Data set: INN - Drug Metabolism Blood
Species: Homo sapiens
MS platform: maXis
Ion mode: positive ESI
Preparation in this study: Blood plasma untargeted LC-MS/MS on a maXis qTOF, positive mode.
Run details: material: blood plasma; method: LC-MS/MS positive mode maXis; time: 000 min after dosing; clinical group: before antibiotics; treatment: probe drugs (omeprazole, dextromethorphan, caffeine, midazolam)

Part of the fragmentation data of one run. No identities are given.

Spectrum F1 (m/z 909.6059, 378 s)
(80.949,60)
(124.088,314)
(190.118,49)
(244.130,64)
(247.168,999)
(248.170,109)
(249.162,60)
(283.013,85)
(329.239,58)
(349.885,53)
(357.061,49)
(411.769,56)
(419.692,56)
(438.141,91)
(510.128,56)
(568.645,105)
(649.357,51)
(651.660,47)
(675.322,54)
(676.956,62)
(685.440,54)
(686.422,98)
(743.329,51)
(749.475,67)
(789.625,60)
(845.840,64)
(865.305,49)
(894.596,53)

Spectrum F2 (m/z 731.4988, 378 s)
(269.873,45)
(294.947,32)
(303.848,40)
(317.212,30)
(329.159,35)
(371.872,37)
(402.351,33)
(429.229,33)
(433.814,38)
(441.062,68)
(461.367,48)
(552.349,33)
(563.416,40)
(623.452,31)
(646.011,42)
(663.460,47)
(670.237,33)
(686.435,460)
(687.318,41)
(687.442,999)
(688.443,161)
(689.445,33)
(693.141,57)
(701.403,38)
(705.469,45)
(713.013,32)
(727.582,28)
(729.575,34)

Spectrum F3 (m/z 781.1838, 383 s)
(124.088,129)
(184.075,882)
(190.898,117)
(200.030,99)
(223.075,135)
(225.067,99)
(256.825,102)
(267.998,93)
(280.814,96)
(286.008,93)
(299.051,108)
(305.911,123)
(355.075,290)
(356.081,168)
(357.061,132)
(358.074,93)
(371.309,108)
(372.101,120)
(373.099,150)
(374.103,108)
(387.906,123)
(446.110,117)
(493.264,108)
(570.829,180)
(663.447,215)
(723.571,102)
(778.565,153)
(781.182,999)

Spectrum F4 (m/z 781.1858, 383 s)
(115.088,34)
(124.087,35)
(149.047,41)
(184.075,180)
(223.068,51)
(224.071,48)
(276.180,28)
(283.051,42)
(288.832,24)
(299.062,76)
(301.058,24)
(341.027,44)
(355.073,104)
(356.072,129)
(357.068,47)
(371.108,114)
(372.103,104)
(373.103,86)
(376.774,28)
(430.093,37)
(431.087,53)
(445.123,54)
(446.130,52)
(447.128,46)
(520.150,24)
(663.445,33)
(779.244,26)
(781.188,999)

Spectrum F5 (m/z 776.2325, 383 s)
(184.079,198)
(208.036,139)
(223.061,529)
(224.069,164)
(225.048,170)
(267.004,190)
(268.809,136)
(281.055,280)
(285.009,329)
(297.082,293)
(299.061,336)
(301.065,288)
(355.070,758)
(356.072,388)
(357.072,146)
(359.026,611)
(371.105,999)
(372.102,216)
(373.105,146)
(375.099,177)
(415.037,203)
(429.091,503)
(445.127,591)
(446.127,146)
(503.103,151)
(504.107,213)
(745.228,151)
(776.240,149)

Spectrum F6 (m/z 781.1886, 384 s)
(184.071,115)
(223.066,56)
(224.069,43)
(225.050,48)
(266.999,31)
(283.053,54)
(299.064,67)
(300.060,43)
(342.020,30)
(355.066,75)
(356.075,50)
(357.074,39)
(360.032,40)
(361.020,48)
(371.107,156)
(372.104,68)
(373.099,96)
(374.090,34)
(415.032,38)
(430.096,55)
(445.114,75)
(446.119,38)
(447.122,105)
(505.100,44)
(521.142,29)
(607.392,49)
(779.566,33)
(781.186,999)

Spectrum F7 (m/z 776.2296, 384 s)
(132.108,73)
(147.066,101)
(184.075,175)
(222.090,105)
(223.064,454)
(225.044,93)
(266.999,77)
(281.053,293)
(285.008,138)
(297.089,121)
(298.073,86)
(299.067,527)
(300.071,78)
(341.020,181)
(343.013,73)
(355.068,553)
(356.073,168)
(357.066,75)
(359.029,181)
(371.103,999)
(372.096,252)
(373.091,97)
(415.031,192)
(429.094,187)
(445.115,248)
(445.160,73)
(446.123,164)
(503.102,77)

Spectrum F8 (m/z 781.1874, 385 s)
(124.087,55)
(184.074,226)
(223.064,70)
(240.840,42)
(284.067,53)
(297.080,38)
(299.077,68)
(301.063,73)
(328.968,38)
(355.071,91)
(356.078,57)
(359.073,37)
(360.030,77)
(371.105,93)
(372.104,49)
(373.103,67)
(429.082,40)
(444.972,46)
(445.122,77)
(446.131,72)
(447.120,101)
(503.096,46)
(504.105,39)
(505.098,56)
(506.102,44)
(610.826,43)
(778.846,57)
(781.186,999)

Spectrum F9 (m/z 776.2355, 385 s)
(110.072,274)
(111.068,176)
(116.080,161)
(124.089,216)
(149.042,161)
(184.074,666)
(207.028,172)
(223.063,344)
(267.003,245)
(281.052,157)
(297.086,190)
(299.061,315)
(300.061,198)
(341.016,366)
(355.073,999)
(356.073,417)
(359.027,282)
(359.068,146)
(371.103,816)
(372.108,395)
(373.101,476)
(415.039,157)
(429.084,311)
(430.097,304)
(445.122,241)
(446.132,234)
(447.117,165)
(504.097,190)

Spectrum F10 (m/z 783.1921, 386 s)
(80.948,42)
(124.090,160)
(146.985,39)
(150.044,49)
(163.032,43)
(184.075,999)
(224.042,43)
(326.811,43)
(360.068,41)
(367.166,37)
(373.099,38)
(384.852,53)
(411.205,49)
(418.906,38)
(439.126,50)
(443.768,38)
(566.686,50)
(597.801,38)
(607.388,71)
(620.542,43)
(663.445,57)
(705.026,50)
(722.490,42)
(780.547,96)
(781.111,45)
(781.188,713)
(781.598,76)
(783.182,455)

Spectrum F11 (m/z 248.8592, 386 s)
(80.947,184)
(124.089,999)
(125.091,100)
(148.090,72)
(165.113,86)
(189.112,103)
(206.143,57)
(231.099,55)
(247.165,192)

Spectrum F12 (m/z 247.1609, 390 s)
(80.940,34)
(97.103,29)
(124.088,999)
(125.091,34)
(137.987,25)
(148.088,93)
(165.104,31)
(185.892,24)
(189.113,43)
(204.872,31)
(206.143,116)
(207.147,44)
(213.010,26)
(235.897,39)

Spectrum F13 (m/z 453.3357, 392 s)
(80.947,68)
(82.946,100)
(120.967,74)
(146.937,70)
(158.963,62)
(187.038,453)
(189.045,55)
(190.972,82)
(196.073,78)
(205.043,96)
(211.025,41)
(237.148,51)
(284.820,55)
(286.903,55)
(305.074,74)
(374.377,64)
(397.246,68)
(436.419,80)
(449.930,33)
(450.353,33)
(450.436,43)
(451.386,39)
(453.334,999)

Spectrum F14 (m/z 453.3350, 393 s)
(90.974,46)
(163.037,43)
(184.889,84)
(187.039,999)
(188.000,39)
(199.171,39)
(206.895,49)
(234.932,48)
(265.148,36)
(284.815,38)
(285.822,43)
(319.030,53)
(369.228,32)
(405.763,37)
(436.412,80)
(451.208,27)
(451.281,46)
(453.335,925)

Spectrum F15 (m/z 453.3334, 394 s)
(121.014,31)
(123.119,103)
(184.136,46)
(187.038,999)
(188.038,92)
(204.936,61)
(267.055,48)
(280.950,59)
(286.840,35)
(288.829,40)
(297.023,59)
(298.761,44)
(313.092,75)
(342.770,33)
(364.962,42)
(381.803,31)
(414.283,44)
(438.445,79)
(447.875,39)
(451.264,96)
(453.334,918)

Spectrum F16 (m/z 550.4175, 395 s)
(105.071,627)
(145.097,784)
(158.111,568)
(179.108,607)
(184.121,627)
(188.911,549)
(191.144,803)
(197.130,490)
(210.975,510)
(222.131,607)
(223.148,999)
(251.179,607)
(261.160,490)
(267.211,627)
(281.105,588)
(288.198,549)
(314.988,529)
(317.244,705)
(331.238,510)
(337.268,784)
(357.241,568)
(377.281,549)
(415.312,666)
(483.376,568)
(485.383,510)
(489.491,745)
(531.271,784)
(545.781,510)

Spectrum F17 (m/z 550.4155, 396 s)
(83.083,140)
(119.088,230)
(120.095,124)
(121.103,127)
(131.084,121)
(133.101,149)
(145.100,248)
(147.119,326)
(171.118,152)
(173.136,202)
(195.120,137)
(199.148,149)
(200.156,140)
(209.132,363)
(213.074,121)
(217.156,130)
(237.166,171)
(285.225,124)
(289.291,130)
(298.342,189)
(319.249,217)
(375.269,127)
(428.306,133)
(440.337,130)
(458.320,189)
(458.352,642)
(548.258,133)
(550.418,999)

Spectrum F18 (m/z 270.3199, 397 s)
(80.949,59)
(158.975,75)
(186.221,54)
(254.253,152)
(270.318,999)

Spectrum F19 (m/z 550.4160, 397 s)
(105.071,165)
(107.086,184)
(121.101,158)
(137.096,261)
(169.103,177)
(171.119,327)
(172.123,319)
(173.131,365)
(175.151,208)
(183.120,257)
(185.132,146)
(186.139,158)
(197.133,227)
(199.149,173)
(200.154,173)
(202.170,150)
(221.138,158)
(223.157,146)
(226.164,177)
(285.226,419)
(292.219,288)
(293.222,150)
(309.218,196)
(317.220,150)
(456.335,269)
(458.362,354)
(460.379,150)
(550.424,999)

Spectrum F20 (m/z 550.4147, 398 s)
(105.075,115)
(119.087,119)
(132.097,135)
(157.106,129)
(159.119,228)
(171.117,115)
(173.130,217)
(174.134,284)
(182.112,129)
(184.121,198)
(186.138,194)
(187.152,115)
(201.126,122)
(219.118,129)
(236.151,138)
(237.747,115)
(239.178,293)
(288.186,135)
(289.194,138)
(298.347,386)
(324.987,122)
(332.252,125)
(428.326,148)
(458.351,402)
(461.385,142)
(489.837,119)
(494.339,132)
(550.421,999)

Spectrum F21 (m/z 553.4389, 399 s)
(80.949,54)
(93.072,61)
(151.935,54)
(157.105,79)
(169.103,137)
(173.140,61)
(179.091,48)
(183.028,49)
(185.130,49)
(194.101,49)
(199.141,49)
(200.870,57)
(215.178,51)
(253.215,49)
(257.199,57)
(280.835,58)
(296.330,58)
(319.242,54)
(320.908,76)
(331.246,49)
(422.987,52)
(425.017,51)
(460.377,121)
(550.510,60)
(550.539,57)
(550.629,999)
(551.428,135)
(551.634,619)

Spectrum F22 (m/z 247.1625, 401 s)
(80.945,81)
(124.087,999)
(125.090,105)
(148.081,21)
(165.113,47)
(206.146,18)
(240.876,20)

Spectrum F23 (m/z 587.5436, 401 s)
(80.948,146)
(90.977,83)
(96.921,99)
(190.905,83)
(193.081,92)
(206.890,108)
(245.066,99)
(249.081,83)
(250.900,118)
(251.012,95)
(269.816,60)
(276.145,89)
(293.219,92)
(299.144,130)
(307.884,99)
(315.078,86)
(326.933,95)
(334.821,86)
(343.222,83)
(401.260,70)
(401.308,73)
(401.737,95)
(416.975,60)
(497.390,108)
(522.455,60)
(569.379,67)
(570.462,105)
(587.551,999)

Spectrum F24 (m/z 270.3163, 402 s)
(160.097,61)
(186.212,79)
(188.993,75)
(204.981,48)
(270.320,999)

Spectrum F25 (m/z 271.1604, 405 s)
(152.107,615)
(186.220,999)
(195.137,653)
(254.256,615)
(255.256,961)

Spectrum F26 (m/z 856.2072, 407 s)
(205.082,109)
(226.063,109)
(248.993,74)
(252.058,77)
(286.907,91)
(299.076,253)
(301.059,93)
(306.958,84)
(342.009,112)
(343.027,77)
(355.076,112)
(356.072,260)
(357.069,270)
(360.073,74)
(371.140,114)
(372.104,330)
(373.108,211)
(384.746,74)
(385.239,84)
(424.142,107)
(429.095,137)
(446.121,330)
(447.113,91)
(448.119,167)
(505.131,107)
(518.126,102)
(530.836,88)
(856.206,999)

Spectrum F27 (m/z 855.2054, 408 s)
(167.057,76)
(207.037,46)
(223.064,52)
(267.004,59)
(268.986,47)
(281.034,43)
(287.006,52)
(297.078,57)
(299.069,48)
(341.029,41)
(355.075,350)
(356.073,303)
(357.071,219)
(371.105,290)
(372.101,369)
(373.102,42)
(374.097,105)
(429.091,47)
(430.089,80)
(445.113,90)
(446.120,103)
(447.136,47)
(454.975,45)
(522.148,61)
(816.195,42)
(817.210,69)
(853.218,50)
(855.211,999)

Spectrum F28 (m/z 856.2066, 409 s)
(184.072,95)
(223.060,97)
(274.885,97)
(281.060,86)
(294.939,108)
(299.074,127)
(301.051,119)
(355.068,135)
(356.062,127)
(357.069,186)
(359.080,95)
(360.027,140)
(371.098,159)
(373.098,340)
(376.101,81)
(424.911,84)
(431.082,130)
(432.093,78)
(447.124,165)
(464.895,89)
(521.149,86)
(522.134,132)
(576.509,89)
(612.935,81)
(837.866,95)
(853.984,89)
(854.242,103)
(856.204,999)

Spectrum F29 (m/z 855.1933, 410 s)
(186.017,57)
(224.041,71)
(239.095,59)
(242.845,57)
(271.131,71)
(272.864,55)
(275.963,57)
(299.059,87)
(341.021,144)
(342.015,138)
(355.071,346)
(356.068,59)
(357.058,61)
(359.050,59)
(371.107,158)
(373.101,328)
(375.102,65)
(401.986,124)
(430.087,75)
(432.069,63)
(445.099,55)
(447.117,63)
(485.378,63)
(506.100,105)
(519.139,142)
(535.458,59)
(556.995,71)
(855.205,999)

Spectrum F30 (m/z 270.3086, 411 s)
(148.086,852)
(182.026,617)
(186.225,676)
(191.097,970)
(242.252,999)

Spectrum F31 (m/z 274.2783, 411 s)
(107.971,57)
(133.983,96)
(191.907,76)
(205.125,68)
(220.887,76)
(238.166,55)
(272.260,74)
(274.276,999)

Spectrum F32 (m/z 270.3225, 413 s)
(106.949,860)
(171.116,610)
(172.092,999)
(186.221,583)

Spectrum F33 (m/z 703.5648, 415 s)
(132.985,78)
(135.119,88)
(149.051,119)
(226.952,222)
(244.844,69)
(259.246,75)
(267.000,78)
(276.881,94)
(302.975,81)
(333.206,307)
(335.212,100)
(359.032,94)
(387.989,69)
(421.326,132)
(471.935,81)
(535.127,128)
(551.325,69)
(585.493,116)
(616.517,88)
(621.404,113)
(647.331,132)
(663.388,63)
(663.450,166)
(685.554,100)
(701.376,100)
(701.438,85)
(701.546,373)
(703.566,999)

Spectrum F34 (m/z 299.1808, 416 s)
(184.899,114)
(250.114,108)
(253.182,92)
(263.207,70)
(282.244,87)
(297.326,70)
(299.183,999)

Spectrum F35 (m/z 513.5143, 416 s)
(82.942,271)
(101.070,271)
(158.959,279)
(176.066,135)
(190.896,144)
(200.856,212)
(209.080,262)
(217.922,229)
(226.117,254)
(229.247,279)
(256.264,389)
(257.265,584)
(283.266,999)
(284.256,254)
(312.329,203)
(326.307,271)
(347.023,212)
(347.939,237)
(410.319,203)
(411.812,169)
(462.452,254)
(473.003,161)
(473.245,212)
(510.214,152)
(510.559,440)

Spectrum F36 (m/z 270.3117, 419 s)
(137.072,460)
(186.224,999)
(226.254,333)

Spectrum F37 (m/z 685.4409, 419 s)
(190.906,29)
(317.214,26)
(344.790,38)
(369.351,41)
(370.773,25)
(372.049,25)
(381.293,34)
(437.189,26)
(457.169,33)
(522.954,26)
(536.695,25)
(546.823,21)
(647.310,30)
(664.583,21)
(666.460,23)
(682.380,27)
(685.432,999)

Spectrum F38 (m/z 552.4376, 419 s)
(80.948,45)
(107.088,34)
(119.089,43)
(133.098,29)
(158.965,33)
(158.990,40)
(173.136,46)
(176.156,66)
(187.148,32)
(193.081,29)
(195.123,59)
(209.133,34)
(223.096,47)
(224.152,47)
(244.847,41)
(247.114,39)
(269.232,30)
(295.310,40)
(298.350,72)
(303.212,29)
(383.272,32)
(400.734,37)
(458.364,34)
(460.376,95)
(550.350,34)
(550.436,31)
(550.629,999)
(552.433,140)

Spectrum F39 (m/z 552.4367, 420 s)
(81.058,32)
(112.015,29)
(119.088,33)
(124.117,37)
(132.092,38)
(133.101,36)
(135.115,29)
(179.082,24)
(216.917,48)
(229.162,29)
(231.064,31)
(281.288,28)
(294.942,30)
(298.332,28)
(301.073,25)
(327.341,26)
(380.304,27)
(380.989,32)
(460.356,26)
(467.355,32)
(482.985,37)
(509.027,26)
(513.385,24)
(549.608,27)
(550.554,49)
(550.629,999)
(550.843,31)
(552.431,183)

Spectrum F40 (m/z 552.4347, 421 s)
(123.082,35)
(131.086,39)
(133.101,32)
(149.135,39)
(158.104,30)
(173.130,28)
(177.165,31)
(186.995,27)
(197.142,31)
(209.133,27)
(213.130,30)
(221.132,37)
(254.827,32)
(275.944,51)
(300.816,27)
(335.241,37)
(342.766,28)
(347.263,28)
(354.289,44)
(376.174,46)
(383.001,33)
(419.277,32)
(457.343,50)
(460.368,45)
(489.821,53)
(538.150,40)
(550.516,80)
(550.633,999)

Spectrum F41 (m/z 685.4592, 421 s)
(158.964,448)
(271.164,296)
(317.136,326)
(317.206,184)
(476.399,214)
(478.981,173)
(488.991,418)
(511.395,500)
(519.394,377)
(522.640,204)
(540.957,224)
(543.510,173)
(548.965,347)
(625.286,387)
(646.437,194)
(666.471,173)
(674.598,224)
(682.336,336)
(683.438,999)
(683.569,336)

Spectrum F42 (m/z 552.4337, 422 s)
(111.040,37)
(133.102,42)
(137.057,34)
(147.114,39)
(156.097,32)
(171.118,35)
(172.121,38)
(201.133,55)
(209.201,29)
(213.169,32)
(224.154,35)
(278.203,34)
(283.212,50)
(284.241,30)
(299.305,31)
(351.257,39)
(361.317,32)
(368.185,38)
(381.254,36)
(381.958,29)
(505.165,33)
(546.121,38)
(547.771,31)
(549.372,54)
(550.533,64)
(550.628,999)
(550.739,31)
(552.433,140)

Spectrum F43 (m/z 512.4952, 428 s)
(158.966,224)
(181.089,204)
(211.238,184)
(216.922,526)
(244.229,270)
(253.266,289)
(254.243,375)
(256.265,999)
(257.276,191)
(270.056,138)
(281.285,171)
(282.283,480)
(283.261,763)
(284.263,237)
(285.171,217)
(286.090,138)
(291.046,191)
(301.272,237)
(310.312,243)
(311.288,164)
(320.830,145)
(327.824,217)
(377.122,131)
(403.861,184)
(447.902,197)
(479.312,131)
(509.256,171)
(510.500,250)

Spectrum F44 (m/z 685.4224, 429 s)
(80.946,926)
(166.167,634)
(191.898,414)
(221.084,512)
(225.044,804)
(233.154,682)
(243.942,828)
(312.325,512)
(318.209,950)
(324.288,731)
(326.771,390)
(330.929,828)
(367.070,463)
(389.252,975)
(389.973,536)
(412.754,853)
(465.807,634)
(515.019,999)
(595.216,463)
(600.023,487)
(620.957,609)
(630.538,609)
(666.469,853)

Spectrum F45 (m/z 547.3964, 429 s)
(113.134,438)
(140.070,404)
(187.991,247)
(241.198,539)
(266.099,382)
(299.353,314)
(305.139,999)
(306.151,415)
(341.947,270)
(350.190,213)
(363.037,258)
(377.231,258)
(379.160,202)
(433.263,382)
(437.062,202)
(459.378,202)
(460.362,202)
(529.363,202)
(533.398,247)
(544.348,202)
(545.359,281)
(545.396,460)

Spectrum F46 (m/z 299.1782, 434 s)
(90.976,669)
(184.887,999)
(184.979,170)
(253.811,200)
(253.955,220)

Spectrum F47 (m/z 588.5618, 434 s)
(145.965,165)
(216.927,116)
(226.947,155)
(226.974,136)
(242.852,131)
(250.861,141)
(255.941,121)
(292.276,131)
(318.859,136)
(329.236,92)
(352.810,194)
(352.897,121)
(354.174,150)
(354.899,102)
(384.087,199)
(420.889,112)
(429.008,112)
(462.147,126)
(471.008,78)
(501.324,131)
(511.381,199)
(519.259,136)
(544.392,150)
(585.497,136)
(586.430,184)
(586.477,145)
(588.556,999)

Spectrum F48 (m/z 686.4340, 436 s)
(144.005,36)
(216.929,53)
(243.211,46)
(266.859,51)
(267.937,61)
(291.851,75)
(317.203,76)
(319.222,42)
(398.920,59)
(412.852,44)
(427.067,66)
(570.112,34)
(619.510,78)
(683.431,88)
(683.625,49)
(683.670,31)
(684.424,39)
(686.434,999)

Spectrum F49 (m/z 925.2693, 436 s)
(225.048,91)
(281.049,141)
(282.030,96)
(283.050,81)
(285.002,83)
(297.080,141)
(341.007,83)
(343.020,129)
(355.073,300)
(356.063,280)
(357.073,144)
(359.036,220)
(371.100,999)
(372.031,86)
(372.102,169)
(373.105,250)
(429.085,502)
(430.094,139)
(431.062,98)
(445.123,419)
(446.119,242)
(503.103,144)
(519.135,121)
(520.814,83)
(547.675,91)
(755.016,86)
(843.928,98)
(874.188,114)

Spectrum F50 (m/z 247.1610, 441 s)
(83.062,36)
(88.077,38)
(117.960,28)
(124.088,999)
(125.091,158)
(148.090,120)
(165.115,52)
(166.109,31)
(206.138,52)
(206.180,32)
(212.883,34)
(231.142,40)

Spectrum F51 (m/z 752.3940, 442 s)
(85.101,72)
(147.121,55)
(187.992,46)
(297.095,38)
(333.072,49)
(337.267,48)
(343.011,38)
(387.210,53)
(410.777,74)
(417.088,43)
(417.817,48)
(473.156,42)
(489.174,55)
(521.268,46)
(522.612,39)
(534.911,56)
(569.114,48)
(599.704,55)
(613.474,42)
(628.956,39)
(693.356,69)
(709.380,999)
(710.385,406)
(711.375,442)
(712.387,397)
(713.459,46)
(726.483,39)
(749.512,43)

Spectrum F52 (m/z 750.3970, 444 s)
(86.093,86)
(88.047,77)
(135.002,105)
(182.890,75)
(206.886,75)
(226.952,93)
(234.981,77)
(268.963,82)
(299.027,126)
(344.140,91)
(353.810,154)
(358.971,86)
(409.222,79)
(415.842,89)
(430.792,75)
(442.228,79)
(467.787,82)
(678.318,145)
(693.343,103)
(694.363,84)
(695.358,224)
(696.344,103)
(709.237,96)
(709.300,79)
(709.378,999)
(710.382,392)
(711.381,469)
(712.383,147)

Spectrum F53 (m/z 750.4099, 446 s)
(147.118,54)
(200.955,63)
(226.955,55)
(280.897,78)
(282.890,61)
(301.791,61)
(331.137,55)
(332.827,61)
(369.201,55)
(376.804,55)
(378.868,65)
(382.826,54)
(410.853,59)
(442.878,59)
(473.168,82)
(504.210,65)
(512.179,59)
(653.306,122)
(660.813,54)
(678.354,59)
(693.017,59)
(693.336,82)
(694.354,197)
(709.309,113)
(709.377,999)
(710.394,278)
(711.377,507)
(712.399,166)

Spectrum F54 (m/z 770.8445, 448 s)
(90.979,71)
(158.963,381)
(177.162,86)
(184.069,92)
(200.950,61)
(223.917,83)
(226.882,77)
(226.952,999)
(232.914,86)
(359.147,68)
(362.923,264)
(368.914,71)
(383.953,68)
(402.950,86)
(430.907,234)
(498.901,160)
(498.945,77)
(561.181,108)
(566.889,264)
(567.823,74)
(625.500,55)
(629.566,83)
(630.800,98)
(634.794,71)
(634.862,108)
(699.848,83)
(701.381,61)
(702.870,83)
